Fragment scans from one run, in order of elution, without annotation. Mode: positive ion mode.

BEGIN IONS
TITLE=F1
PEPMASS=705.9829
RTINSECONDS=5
582.006 6
602.027 21
603.029 5
644.011 100
645.011 12
685.972 11
705.981 45
END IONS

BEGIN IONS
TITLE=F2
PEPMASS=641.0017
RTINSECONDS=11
393.964 23
458.876 22
602.022 100
603.022 48
END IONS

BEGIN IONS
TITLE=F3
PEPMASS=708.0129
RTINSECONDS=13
90.977 25
158.964 44
177.063 13
191.077 63
204.955 10
216.922 18
220.933 9
226.951 100
242.924 21
259.067 9
272.944 26
273.950 15
288.922 61
305.056 9
321.032 11
327.057 11
334.913 10
367.023 15
373.046 20
389.021 11
402.901 15
430.914 10
435.019 12
437.027 9
444.890 10
602.018 21
644.009 17
705.980 10
END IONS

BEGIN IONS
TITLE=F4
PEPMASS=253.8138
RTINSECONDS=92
83.061 28
84.043 5
93.046 6
110.072 100
176.119 6
190.123 9
195.115 6
231.123 19
234.134 6
235.118 15
249.099 12
249.136 7
END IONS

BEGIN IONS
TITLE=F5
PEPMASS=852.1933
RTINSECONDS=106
72.081 6
86.097 2
132.102 4
135.003 3
213.161 2
229.153 6
231.082 2
231.170 100
232.172 13
622.028 66
623.031 7
END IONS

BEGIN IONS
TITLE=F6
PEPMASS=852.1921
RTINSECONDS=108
72.080 7
116.072 2
132.101 8
135.002 3
185.165 4
229.155 8
231.170 100
232.173 13
275.132 2
621.953 1
622.028 70
623.030 10
624.037 2
END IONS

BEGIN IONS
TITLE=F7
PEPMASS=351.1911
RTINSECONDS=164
84.080 7
135.070 4
187.123 83
188.126 16
351.192 100
END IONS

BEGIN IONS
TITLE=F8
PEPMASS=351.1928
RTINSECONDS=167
70.065 3
84.045 4
84.080 4
109.078 4
110.070 5
129.102 2
130.108 2
187.123 68
188.127 6
351.192 100
END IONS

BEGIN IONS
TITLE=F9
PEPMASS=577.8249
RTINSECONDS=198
110.071 48
115.088 5
120.082 5
129.102 7
138.064 7
147.077 31
217.130 5
225.097 7
226.117 6
227.104 8
231.125 10
232.128 5
235.119 17
244.129 100
245.130 11
249.094 6
266.126 10
330.197 20
408.234 5
428.217 5
436.240 5
456.266 5
458.285 8
459.303 5
490.790 5
509.298 5
564.321 6
577.827 19
END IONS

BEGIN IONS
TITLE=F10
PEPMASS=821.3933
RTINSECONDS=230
216.123 5
217.134 7
221.128 4
245.114 100
246.117 13
249.123 13
251.140 8
261.124 11
269.151 4
279.134 25
280.136 4
297.145 10
315.155 6
346.175 4
392.182 5
489.234 47
490.236 15
493.246 14
494.247 4
523.255 11
560.278 4
659.339 4
737.349 14
738.354 5
749.352 6
767.361 13
768.365 6
803.380 7
END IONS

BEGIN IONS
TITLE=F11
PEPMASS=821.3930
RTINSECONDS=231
217.133 5
244.130 5
245.114 100
246.116 14
249.125 13
251.141 10
261.123 15
269.150 7
279.134 30
280.136 6
297.147 11
315.157 6
346.177 5
358.178 8
392.180 5
489.235 47
490.238 14
493.244 14
494.244 5
495.259 5
523.255 8
524.264 5
737.349 12
738.356 7
749.348 5
767.361 11
768.360 7
803.383 6
END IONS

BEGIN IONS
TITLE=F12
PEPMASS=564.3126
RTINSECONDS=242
70.065 9
84.044 3
101.071 5
126.054 3
164.107 6
169.133 4
183.150 3
194.118 11
195.118 3
199.107 3
211.143 3
212.129 6
215.139 100
216.142 14
230.139 19
231.141 3
244.129 6
248.150 5
261.160 12
289.155 6
291.169 15
308.195 4
309.181 13
316.186 7
319.165 6
337.177 6
537.300 4
547.313 4
END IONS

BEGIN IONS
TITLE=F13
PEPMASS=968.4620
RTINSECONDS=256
211.143 10
217.133 7
245.114 100
246.117 13
327.170 13
355.166 12
392.184 9
396.192 13
426.204 24
427.207 6
444.214 8
489.234 84
490.237 25
560.271 27
561.276 8
650.391 7
670.325 14
671.327 8
751.436 17
752.437 7
884.414 8
914.429 21
915.433 9
950.455 10
965.492 49
965.563 52
966.495 29
966.567 32
END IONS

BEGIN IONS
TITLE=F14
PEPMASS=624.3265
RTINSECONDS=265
70.065 1
120.081 9
141.102 1
169.097 2
199.108 2
217.134 4
219.149 9
220.153 1
227.103 4
245.128 2
247.144 4
326.171 2
331.954 1
393.972 2
413.977 2
415.972 1
455.987 2
475.995 2
477.989 4
540.006 11
541.009 1
558.018 4
622.028 100
END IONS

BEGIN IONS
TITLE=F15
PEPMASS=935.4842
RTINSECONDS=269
135.003 1
253.164 1
263.138 1
284.087 1
326.175 1
370.116 1
447.185 2
616.302 2
698.255 1
770.401 1
773.422 1
774.427 1
788.415 3
845.459 1
846.452 1
917.471 4
918.471 1
935.483 100
END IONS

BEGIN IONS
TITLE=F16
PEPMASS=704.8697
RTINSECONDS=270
198.112 21
201.124 20
212.091 21
244.092 15
246.097 32
279.135 96
280.136 18
289.118 16
291.134 26
307.129 41
309.144 100
310.148 16
319.127 53
322.189 21
327.157 69
328.157 17
337.140 45
345.164 20
355.148 30
435.271 25
548.354 14
644.010 16
662.394 35
662.848 57
663.348 34
668.845 15
677.855 40
678.354 44
END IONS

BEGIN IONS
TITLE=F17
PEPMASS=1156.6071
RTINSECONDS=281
169.134 5
197.129 8
227.102 2
245.129 2
326.170 3
342.181 3
441.252 4
455.266 7
475.224 11
486.272 4
554.337 8
555.337 4
571.359 2
583.326 14
584.326 4
585.276 3
603.280 6
654.399 6
682.393 55
683.395 25
684.398 5
908.490 3
960.484 3
1007.557 8
1008.556 6
1057.542 6
1058.541 3
1156.607 100
END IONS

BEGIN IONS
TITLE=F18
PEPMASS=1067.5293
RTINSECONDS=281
227.104 21
245.128 7
249.124 13
251.139 8
261.124 12
279.135 21
326.172 28
471.223 12
491.251 100
492.253 28
493.247 27
494.249 7
523.255 21
524.259 8
570.292 19
735.371 78
736.376 31
737.377 10
818.407 7
905.476 8
983.485 18
984.490 10
995.486 8
1013.498 26
1014.503 16
1049.522 18
1050.519 12
1067.532 10
END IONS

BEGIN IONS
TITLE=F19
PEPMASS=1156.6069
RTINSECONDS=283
169.134 6
197.128 11
227.103 5
294.182 3
326.171 3
342.185 5
413.251 3
441.250 6
455.265 9
475.224 11
476.224 3
486.271 5
526.336 3
554.333 9
555.339 5
583.324 17
584.327 5
585.276 3
603.281 6
654.399 6
682.393 55
683.393 22
684.398 4
960.472 3
1007.559 9
1008.573 5
1057.542 6
1156.608 100
END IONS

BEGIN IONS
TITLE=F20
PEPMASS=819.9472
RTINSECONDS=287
70.066 3
86.096 3
115.086 3
130.050 4
135.004 3
136.075 5
147.076 18
183.150 3
185.165 5
198.127 3
212.104 3
213.159 4
217.133 5
226.117 6
227.102 10
244.130 100
245.132 17
281.121 5
299.135 4
337.227 9
355.161 6
365.221 8
576.316 3
609.335 5
655.345 5
736.400 16
736.899 13
737.399 6
END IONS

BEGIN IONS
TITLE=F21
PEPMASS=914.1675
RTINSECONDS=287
136.076 10
169.135 4
185.165 9
213.159 15
215.139 100
216.141 15
226.118 6
230.114 7
261.124 5
308.197 13
316.187 11
326.206 6
331.158 7
340.164 10
376.223 4
391.232 6
409.250 9
453.245 5
519.295 6
537.302 5
610.358 4
620.340 9
621.343 6
638.349 17
639.355 7
757.396 5
852.483 13
853.475 5
END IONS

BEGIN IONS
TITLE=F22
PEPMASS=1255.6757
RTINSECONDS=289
342.180 14
343.184 4
455.267 10
472.294 6
475.222 14
476.228 5
555.329 4
583.324 48
584.328 14
585.275 5
603.283 13
604.286 4
653.398 11
654.405 5
682.394 8
716.363 4
781.459 67
782.466 29
783.467 10
908.491 6
909.492 4
1057.539 99
1058.539 54
1059.542 27
1060.547 6
1106.626 11
1107.637 8
1255.676 100
END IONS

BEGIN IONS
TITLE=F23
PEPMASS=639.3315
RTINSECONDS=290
70.066 19
126.056 7
150.057 9
171.149 48
172.152 9
199.144 26
217.131 11
227.110 6
249.129 9
271.113 7
279.134 9
302.114 7
342.181 15
416.210 7
416.700 8
426.234 6
455.266 7
465.741 7
475.252 8
491.736 35
492.230 15
497.204 7
540.262 100
540.764 97
541.265 31
602.016 11
625.259 10
626.278 7
END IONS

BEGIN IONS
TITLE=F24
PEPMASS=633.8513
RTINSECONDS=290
86.097 24
136.075 27
183.149 15
193.098 17
231.170 15
258.111 11
271.108 100
271.177 11
272.112 19
283.107 14
288.204 27
299.103 49
301.119 64
302.124 10
311.102 21
319.129 46
329.113 31
347.121 11
371.194 15
401.287 20
412.188 14
461.270 17
461.772 11
514.373 23
591.830 43
592.329 32
606.833 30
607.335 21
END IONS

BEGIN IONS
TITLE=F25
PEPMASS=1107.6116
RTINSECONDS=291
136.076 2
185.164 1
195.113 1
213.160 3
226.118 1
229.155 16
230.158 2
326.208 100
327.210 19
328.215 3
340.164 4
376.223 1
439.294 1
453.246 3
756.904 1
757.406 1
778.442 3
779.450 1
887.972 2
888.463 1
944.510 5
945.009 3
945.515 2
946.013 1
993.039 1
1104.642 5
1105.650 3
1107.612 10
END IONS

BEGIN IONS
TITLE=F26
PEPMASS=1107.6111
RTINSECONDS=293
126.055 1
136.078 2
185.165 1
195.113 1
211.144 2
213.161 3
217.132 1
226.117 1
229.155 15
230.159 1
326.207 100
327.211 15
328.214 3
340.161 3
376.222 1
439.294 2
453.245 3
778.448 2
887.973 1
920.000 1
944.509 4
945.009 4
945.515 2
946.004 1
993.534 1
1104.640 20
1105.644 13
1107.611 9
END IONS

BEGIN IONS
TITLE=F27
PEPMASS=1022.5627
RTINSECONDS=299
211.144 28
231.171 47
342.146 22
370.141 42
372.156 27
382.140 36
400.152 64
418.161 28
441.308 65
499.183 74
500.187 24
511.183 43
529.193 92
530.192 27
547.205 25
725.317 23
730.951 23
879.963 21
980.041 33
980.541 35
981.040 23
995.045 87
995.547 100
996.048 74
996.551 36
1013.055 26
1013.557 28
1022.567 24
END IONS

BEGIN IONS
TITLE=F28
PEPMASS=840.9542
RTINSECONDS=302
169.133 15
197.129 21
199.109 18
227.104 75
230.116 14
249.126 18
296.196 46
298.177 13
326.171 38
342.182 21
395.265 33
409.210 22
426.235 17
455.262 23
472.291 12
475.222 100
476.224 20
507.295 24
508.275 19
525.302 22
555.332 11
583.326 76
584.328 28
606.362 31
607.359 16
624.371 70
625.369 18
809.418 15
END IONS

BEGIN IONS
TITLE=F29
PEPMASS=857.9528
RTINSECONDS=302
136.076 12
199.108 15
227.103 100
228.104 12
230.115 10
242.148 10
245.121 11
249.126 24
298.174 13
326.171 52
338.139 9
342.183 18
378.213 15
378.715 11
455.262 21
475.226 69
476.224 20
477.227 11
545.748 18
546.254 12
555.338 11
583.325 63
584.329 22
604.334 14
622.352 16
640.353 13
658.363 17
810.446 14
END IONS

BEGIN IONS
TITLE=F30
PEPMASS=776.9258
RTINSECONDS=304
86.096 7
150.058 16
197.130 10
199.109 35
227.103 100
228.106 13
249.128 21
296.198 13
298.177 36
299.180 6
326.171 44
327.173 9
342.183 13
345.715 8
355.167 7
369.247 7
397.245 42
398.247 13
455.269 19
456.271 8
468.318 7
472.295 7
475.223 49
476.227 16
496.312 44
497.316 14
583.323 46
584.325 19
END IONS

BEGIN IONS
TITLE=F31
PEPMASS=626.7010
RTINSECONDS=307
70.065 4
72.083 3
86.096 4
110.071 5
115.088 4
129.102 4
136.077 6
226.118 4
355.162 4
394.975 3
415.977 4
456.991 4
476.991 5
477.989 4
478.992 6
479.999 3
540.007 5
541.009 13
542.016 8
549.642 4
549.980 5
550.312 3
559.005 4
560.023 3
622.029 7
623.033 95
624.034 100
625.033 14
END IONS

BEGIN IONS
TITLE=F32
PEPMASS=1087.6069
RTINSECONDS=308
195.111 2
213.160 1
217.133 1
226.120 2
229.155 17
230.158 2
245.127 1
312.169 1
326.208 100
327.211 18
328.214 2
340.162 6
365.218 2
376.221 1
425.251 2
453.249 4
473.277 1
609.341 2
620.349 2
736.896 1
778.446 2
864.454 3
865.461 2
924.506 3
925.002 2
925.510 1
984.557 2
985.559 2
END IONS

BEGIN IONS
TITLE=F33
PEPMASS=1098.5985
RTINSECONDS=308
70.065 3
136.075 4
185.164 3
213.160 6
217.133 3
226.119 2
229.155 16
245.128 2
326.207 100
327.212 20
340.161 4
376.225 4
408.193 2
453.249 3
620.343 3
747.884 2
788.421 3
788.932 2
879.458 2
910.490 5
910.988 6
935.498 6
936.000 6
936.507 3
984.546 2
992.525 3
993.025 2
1098.595 14
END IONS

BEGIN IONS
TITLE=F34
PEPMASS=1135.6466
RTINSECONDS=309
135.003 3
201.125 4
229.155 23
230.157 6
300.189 6
307.200 6
317.189 5
326.207 100
327.210 39
328.212 3
340.159 8
365.217 3
421.175 4
441.307 5
453.244 6
454.256 3
463.252 3
737.355 5
755.364 5
778.447 3
779.447 5
865.454 3
969.022 3
1072.596 3
1094.662 3
1108.628 3
1109.125 3
1127.145 5
END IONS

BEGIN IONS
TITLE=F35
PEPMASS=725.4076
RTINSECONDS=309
70.066 9
86.095 5
136.076 12
183.150 9
185.164 11
212.105 8
213.160 15
217.134 10
226.119 21
229.155 65
230.157 8
243.108 6
245.128 5
252.134 5
281.124 11
299.135 12
326.208 100
327.210 18
328.213 5
337.225 12
340.161 41
341.165 7
365.220 12
399.203 7
425.257 11
453.245 21
454.249 6
609.338 9
END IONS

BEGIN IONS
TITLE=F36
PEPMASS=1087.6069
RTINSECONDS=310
136.076 1
195.112 2
213.160 2
226.117 3
229.155 19
230.158 3
312.167 1
326.208 100
327.211 19
328.213 2
340.163 7
365.219 2
376.222 1
425.249 2
439.292 2
453.245 5
473.279 2
609.341 2
620.343 2
736.895 2
778.447 3
779.453 1
864.454 3
865.457 1
924.504 2
925.007 2
925.503 2
984.551 3
END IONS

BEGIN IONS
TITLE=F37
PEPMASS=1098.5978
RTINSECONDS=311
136.075 4
185.128 3
185.163 3
211.145 2
213.160 6
217.135 5
229.155 15
244.090 3
245.127 4
261.122 2
326.208 100
327.211 20
340.161 4
376.221 4
405.212 3
428.215 3
453.246 3
620.343 3
778.447 3
788.421 3
788.935 4
789.423 3
910.483 4
910.993 6
935.494 3
935.989 4
936.505 3
1098.607 8
END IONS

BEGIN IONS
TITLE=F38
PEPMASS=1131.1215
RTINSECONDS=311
70.066 2
136.075 3
195.111 2
201.123 2
226.119 2
229.155 17
230.159 2
244.091 2
300.189 5
326.207 100
327.211 22
328.206 3
340.161 6
360.199 2
365.220 2
428.215 2
439.288 2
453.248 5
463.255 3
491.219 2
609.342 2
707.379 2
778.450 4
864.464 3
865.458 2
968.021 2
968.527 2
1071.583 3
END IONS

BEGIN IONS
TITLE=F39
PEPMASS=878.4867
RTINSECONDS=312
86.096 3
120.079 1
135.002 2
136.075 4
157.133 3
183.149 4
211.144 3
220.061 1
261.115 2
324.228 2
428.213 2
441.306 1
463.288 2
797.476 2
797.959 3
819.952 2
820.485 1
828.953 3
829.454 3
833.470 3
833.975 3
834.464 3
860.477 1
869.477 11
869.984 15
870.481 5
870.984 3
878.485 100
END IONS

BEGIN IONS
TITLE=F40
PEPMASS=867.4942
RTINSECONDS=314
70.064 16
86.097 16
120.082 23
169.133 24
183.152 27
197.129 13
211.144 25
227.100 13
231.174 26
326.169 19
342.184 13
416.180 19
441.316 14
473.270 21
517.813 14
749.917 15
750.422 31
820.931 14
854.489 14
860.971 17
861.457 29
861.943 16
862.976 25
863.485 100
863.980 95
864.488 38
864.976 15
865.470 13
END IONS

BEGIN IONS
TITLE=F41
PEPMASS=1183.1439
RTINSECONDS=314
199.107 11
227.104 44
249.122 11
326.171 53
327.177 11
342.182 17
395.262 12
455.264 18
456.258 7
457.212 11
475.222 100
476.222 33
532.243 9
555.325 7
583.322 63
584.328 25
603.283 7
638.356 8
682.395 9
809.421 7
859.448 11
860.449 11
908.488 15
909.482 7
1055.567 9
1057.538 63
1058.537 32
1059.543 12
END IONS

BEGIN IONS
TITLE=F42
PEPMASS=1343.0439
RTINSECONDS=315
199.109 9
227.103 45
249.128 8
308.195 6
326.173 30
342.181 8
409.249 6
455.263 19
456.269 6
472.296 7
475.222 100
476.227 20
477.223 9
555.326 6
583.324 59
584.329 22
603.284 8
638.350 10
639.350 7
682.390 6
908.494 7
1032.613 16
1033.609 9
1057.541 37
1058.540 30
1059.542 10
1339.227 6
1339.729 6
END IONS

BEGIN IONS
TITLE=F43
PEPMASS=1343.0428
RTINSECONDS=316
199.108 15
227.103 51
228.104 9
296.194 8
326.171 41
327.174 14
342.179 14
343.163 8
395.259 9
409.240 8
453.246 10
455.267 15
475.221 100
476.227 19
477.220 11
555.329 11
583.325 70
584.325 26
603.282 9
638.355 17
682.399 9
908.486 10
1032.602 18
1033.618 11
1057.534 43
1058.545 25
1059.539 14
1339.231 8
END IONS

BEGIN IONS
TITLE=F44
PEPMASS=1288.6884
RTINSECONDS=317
199.108 8
217.135 5
227.103 49
228.105 7
249.126 8
298.177 7
326.171 38
327.172 6
338.135 6
342.183 7
455.265 15
472.291 7
475.223 100
476.225 27
477.220 6
583.324 46
584.330 15
603.283 7
638.349 9
682.394 5
809.421 5
887.964 8
888.465 11
1032.611 10
1033.615 7
1057.539 24
1058.537 15
1059.556 5
END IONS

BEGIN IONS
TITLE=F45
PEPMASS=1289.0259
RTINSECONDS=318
199.108 13
227.103 57
228.106 8
249.127 11
296.196 7
298.178 5
326.171 44
327.176 7
342.181 10
455.263 14
456.273 5
472.294 8
475.223 100
476.226 23
477.221 7
555.326 6
583.324 52
584.327 18
603.283 5
638.348 10
887.973 6
888.467 10
908.489 5
1032.608 13
1033.611 7
1057.538 23
1058.542 14
1059.552 7
END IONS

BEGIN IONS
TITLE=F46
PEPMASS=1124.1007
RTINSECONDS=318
190.123 26
197.128 28
199.108 24
227.103 83
249.127 24
296.197 32
326.170 92
326.207 19
340.161 24
342.183 29
388.224 49
455.267 23
472.295 19
475.223 91
476.225 26
491.252 65
492.255 26
570.292 20
583.323 100
584.331 31
632.347 36
638.348 40
735.369 96
736.376 34
806.413 23
1057.538 36
1058.540 24
1122.592 39
END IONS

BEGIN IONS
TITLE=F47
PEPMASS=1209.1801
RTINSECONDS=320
211.144 28
264.122 30
311.178 35
339.170 34
341.189 74
342.188 29
351.170 49
369.181 100
387.193 34
441.310 93
452.255 56
482.267 87
483.264 31
645.331 47
742.452 29
743.376 29
773.389 49
902.427 84
903.429 40
1151.693 53
1152.701 48
1181.663 60
1182.159 88
1182.667 44
1199.667 34
1200.177 42
1200.677 27
1209.186 33
END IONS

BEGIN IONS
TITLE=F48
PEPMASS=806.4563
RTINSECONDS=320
70.067 27
86.097 54
101.072 26
120.080 27
136.075 49
169.134 39
183.150 39
185.166 21
197.129 49
211.146 23
213.161 23
217.134 35
227.104 22
231.172 100
245.132 18
264.122 21
311.177 19
311.197 19
339.173 31
341.186 40
351.171 40
359.197 35
369.180 63
452.254 43
461.270 19
482.265 37
483.276 18
615.315 23
END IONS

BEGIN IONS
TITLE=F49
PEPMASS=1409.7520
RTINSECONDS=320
227.103 54
245.114 39
326.173 62
327.172 14
342.180 21
455.270 27
457.216 12
475.224 76
476.228 17
555.329 15
583.323 100
584.327 36
613.304 13
638.352 29
718.342 32
719.346 12
809.416 13
827.427 16
828.431 16
908.494 13
945.008 18
1032.616 32
1033.620 14
1057.539 31
1058.536 21
1300.657 32
1301.662 15
1302.666 12
END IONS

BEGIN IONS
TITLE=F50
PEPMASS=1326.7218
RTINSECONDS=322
199.106 10
227.102 44
228.106 8
249.127 10
298.176 9
326.171 40
327.176 5
342.185 7
427.270 5
455.267 12
472.293 7
475.223 100
476.225 22
477.226 10
555.330 8
583.325 58
584.327 19
603.282 7
638.355 12
908.481 5
944.509 8
945.011 9
945.510 7
1032.599 11
1033.614 6
1057.539 33
1058.541 20
1059.545 9
END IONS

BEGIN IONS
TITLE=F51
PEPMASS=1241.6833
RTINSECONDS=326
171.114 27
231.170 28
261.122 25
292.129 26
441.307 100
649.325 41
649.820 27
730.957 44
731.453 47
734.374 44
734.877 29
779.397 25
807.908 40
808.411 30
864.457 38
864.951 43
865.449 34
898.551 27
920.992 41
921.498 44
921.991 28
1094.665 46
1131.076 42
1131.575 57
1132.078 44
1151.693 88
1152.699 55
1241.680 50
END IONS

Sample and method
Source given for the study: food metagenome
Instrument: maXis
Run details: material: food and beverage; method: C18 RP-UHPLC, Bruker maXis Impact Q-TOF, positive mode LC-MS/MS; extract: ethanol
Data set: Global Foodomics dataset 3500
